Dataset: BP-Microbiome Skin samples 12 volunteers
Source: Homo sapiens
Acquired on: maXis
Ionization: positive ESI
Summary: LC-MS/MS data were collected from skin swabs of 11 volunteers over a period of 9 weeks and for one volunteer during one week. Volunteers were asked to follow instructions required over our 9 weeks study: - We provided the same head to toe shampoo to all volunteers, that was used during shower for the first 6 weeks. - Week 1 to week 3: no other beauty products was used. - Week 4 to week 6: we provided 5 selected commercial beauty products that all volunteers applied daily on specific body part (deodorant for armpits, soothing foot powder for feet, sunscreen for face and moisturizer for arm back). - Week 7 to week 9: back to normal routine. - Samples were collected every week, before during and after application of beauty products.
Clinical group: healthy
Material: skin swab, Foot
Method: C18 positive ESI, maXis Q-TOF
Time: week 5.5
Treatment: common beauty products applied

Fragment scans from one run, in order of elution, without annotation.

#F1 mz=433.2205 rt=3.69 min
107.051 , 65
108.054 , 30
131.048 , 38
187.113 , 40
188.113 , 41
307.168 , 100
308.176 , 69
319.181 , 38
349.188 , 32
379.188 , 61

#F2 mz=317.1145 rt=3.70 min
96.042 , 26
106.910 , 33
107.049 , 42
150.061 , 27
155.107 , 28
185.032 , 29
260.102 , 29
267.095 , 26
299.150 , 28
317.114 , 100

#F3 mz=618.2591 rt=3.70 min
182.048 , 16
221.136 , 17
284.172 , 16
294.117 , 15
297.122 , 15
467.108 , 16
489.079 , 15
527.242 , 15
563.332 , 15
618.258 , 100

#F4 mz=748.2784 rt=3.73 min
137.057 , 36
151.040 , 100
152.043 , 36
169.052 , 50
181.052 , 38
217.082 , 42
383.147 , 36
609.956 , 38
678.628 , 38
716.422 , 36

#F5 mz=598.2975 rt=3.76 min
141.089 , 47
184.073 , 100
210.121 , 53
224.940 , 48
267.069 , 44
389.132 , 53
391.205 , 44
437.191 , 61
497.016 , 43
598.290 , 44

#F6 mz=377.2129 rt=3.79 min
184.100 , 48
185.111 , 41
189.108 , 46
191.142 , 38
193.084 , 52
291.087 , 48
307.187 , 40
323.217 , 46
327.113 , 45
359.207 , 100

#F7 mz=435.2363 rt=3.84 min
139.111 , 40
141.059 , 42
143.085 , 43
265.104 , 44
331.217 , 50
373.197 , 42
399.198 , 41
405.224 , 58
433.240 , 45
435.234 , 100

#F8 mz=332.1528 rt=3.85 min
109.067 , 20
110.076 , 18
121.099 , 22
140.073 , 22
141.056 , 21
149.058 , 100
149.081 , 17
193.126 , 25
226.062 , 17
324.164 , 19

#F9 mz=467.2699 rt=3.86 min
97.103 , 59
147.122 , 69
185.043 , 75
221.133 , 63
226.083 , 59
287.139 , 73
413.213 , 100
425.111 , 82
431.242 , 60
432.225 , 74

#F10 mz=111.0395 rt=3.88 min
87.007 , 80
88.025 , 80
96.015 , 100
96.134 , 58
97.028 , 68
106.038 , 70

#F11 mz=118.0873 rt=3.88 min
113.960 , 18
118.087 , 100

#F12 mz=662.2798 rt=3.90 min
149.057 , 28
153.055 , 28
181.054 , 63
193.107 , 26
209.082 , 100
228.129 , 34
316.137 , 41
423.146 , 29
495.657 , 27
605.336 , 31
